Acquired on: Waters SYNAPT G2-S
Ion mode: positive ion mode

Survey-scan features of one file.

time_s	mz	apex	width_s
246	165.128	7.8e2	62
246	419.131	4.4e2	28
251	352.211	3.5e3	37
251	377.084	2.2e3	32
251	289.105	1.5e3	25
251	341.158	1.0e3	17
251	313.181	4.3e2	20
254	471.183	3.0e3	20
254	523.252	2.3e3	33
254	140.069	1.9e3	183
254	287.088	1.2e3	32
254	469.169	6.1e2	40
254	563.243	5.6e2	24
254	156.042	4.5e2	28
254	171.079	4.3e2	28
259	182.058	1.8e3	25
259	548.270	1.7e3	15
259	435.127	1.2e3	17
259	281.101	8.6e2	48
259	136.049	5.8e2	20
259	131.951	4.8e2	97
263	279.157	6.7e2	80
263	261.073	5.7e2	49
263	209.928	3.3e2	40
263	301.106	3.1e2	35
266	221.078	3.3e3	24
266	221.115	2.2e3	35
266	331.162	1.1e3	28
266	321.167	5.6e2	40
271	455.185	3.5e3	20
271	413.141	2.3e3	28
271	209.116	1.8e3	25
271	229.155	1.7e3	28
271	399.163	1.6e3	20
271	141.070	1.6e3	20
271	353.159	1.1e3	37
271	339.178	8.8e2	72
271	275.162	3.1e2	32
274	201.128	3.7e3	21
274	163.112	3.6e3	17
274	223.132	3.6e3	24
274	159.117	3.6e3	20
274	147.117	3.5e3	17
274	409.182	3.3e3	17
274	205.122	3.2e3	17
274	401.086	3.2e3	20
274	133.102	3.1e3	17
274	199.021	3.0e3	17
274	143.085	2.8e3	20
274	301.162	2.6e3	24
274	131.086	2.6e3	17
274	211.112	2.5e3	25
274	177.127	2.4e3	21
274	128.062	2.3e3	24
274	203.069	2.3e3	24
274	187.112	2.2e3	37
274	172.976	2.0e3	17
274	235.097	1.9e3	17
274	145.064	1.9e3	17
274	157.101	1.8e3	20
274	109.102	1.8e3	17
274	183.116	1.6e3	32
274	189.127	1.6e3	20
274	171.117	1.5e3	20
274	207.138	1.5e3	40
274	217.086	1.4e3	32
274	179.107	1.4e3	25
274	281.136	1.3e3	33
274	181.122	1.3e3	57
274	237.147	1.2e3	33
274	155.086	1.2e3	20
274	185.132	1.1e3	37
274	203.143	9.2e2	114
274	169.101	8.5e2	45
274	201.091	7.7e2	12
274	232.996	7.0e2	40
279	445.143	3.3e3	32
279	253.141	2.6e3	48
279	195.137	2.5e3	13
279	453.208	2.1e3	48
279	107.050	1.8e3	28
279	137.060	1.4e3	21
279	141.959	1.1e3	117
279	451.156	8.5e2	28
279	297.187	5.4e2	33
279	461.107	4.8e2	20
283	354.227	2.8e3	17
283	137.988	2.5e3	228
283	223.073	2.5e3	20
283	327.166	1.7e3	28
283	309.166	1.5e3	33
283	231.098	1.2e3	32
283	279.094	1.2e3	65
283	112.956	7.2e2	158
283	427.192	6.0e2	28
283	167.917	4.5e2	113
283	116.976	4.3e2	40
287	235.133	3.0e3	24
287	387.161	2.1e3	24
287	147.081	1.8e3	12
287	223.907	7.3e2	45
287	191.939	5.0e2	36
287	187.127	4.2e2	48
287	263.163	3.7e2	28
287	252.126	3.2e2	33
287	145.930	2.4e2	40
291	333.130	3.5e3	12
291	291.120	3.4e3	12
291	191.143	2.5e3	20
291	223.132	2.1e3	16
291	273.110	2.1e3	15
291	163.112	1.8e3	16
291	213.092	6.5e2	35
294	165.091	2.6e3	23
294	356.243	2.0e3	12
294	223.169	1.7e3	33
294	159.957	7.9e2	162
294	136.931	5.7e2	56
294	479.187	4.9e2	40
294	257.113	3.9e2	32
294	417.211	3.7e2	33
294	329.156	3.1e2	32
299	307.115	2.1e3	33
299	151.922	9.9e2	90
299	236.938	8.5e2	88
299	207.110	4.5e2	56
299	143.960	2.2e2	28
303	113.964	2.5e3	208
303	163.076	1.5e3	21
303	373.145	1.4e3	16
303	120.081	1.2e3	21
303	125.987	9.9e2	187
303	142.967	6.4e2	133
303	263.124	6.2e2	23
303	413.145	6.2e2	32
303	101.940	4.8e2	45
307	281.172	1.8e3	36
307	205.159	7.2e2	36
307	217.032	6.0e2	68
307	220.112	5.0e2	33
307	245.165	4.5e2	36
307	371.202	4.1e2	25
307	411.169	3.9e2	35
307	261.131	3.9e2	16
307	124.956	3.5e2	21
311	289.102	3.5e3	16
311	191.106	2.7e3	25
311	149.097	2.4e3	16
311	371.166	2.3e3	20
311	121.102	1.9e3	16
311	153.019	1.8e3	20
311	131.086	1.8e3	16
311	251.164	1.6e3	20
311	517.069	1.5e3	25
311	455.187	1.3e3	20
311	163.112	1.2e3	16
311	203.070	1.1e3	20
311	311.083	7.6e2	20
311	130.967	6.9e2	157
311	165.055	3.2e2	56
316	181.085	3.0e3	25
316	345.178	1.4e3	33
316	427.155	1.2e3	15
316	218.928	1.0e3	53
316	168.102	8.4e2	40
316	213.111	4.5e2	23
319	195.912	2.5e3	142
319	474.240	2.1e3	28
319	177.055	1.7e3	40
319	131.049	1.5e3	12
319	173.079	8.0e2	85
319	144.993	7.2e2	150
319	431.189	6.5e2	32
319	199.181	4.6e2	36
323	263.089	9.6e2	28
323	117.935	8.4e2	105
323	268.911	7.5e2	36
323	245.080	7.5e2	41
323	208.943	5.4e2	118
323	209.939	4.1e2	23
323	332.094	2.5e2	20
327	383.131	3.1e3	16
327	299.200	2.5e3	20
327	207.101	2.2e3	16
327	190.933	1.4e3	105
327	110.009	3.4e2	36
331	223.094	3.5e3	28
331	344.150	2.3e3	16
331	217.159	1.8e3	21
331	277.139	2.6e2	23
335	407.130	2.6e3	20
335	331.209	7.2e2	28
335	114.971	7.0e2	149
339	133.065	2.7e3	17
339	316.212	1.8e3	28
339	137.097	1.8e3	17
339	126.972	1.1e3	183
339	107.050	1.1e3	13
339	141.959	9.3e2	65
339	399.159	7.5e2	32
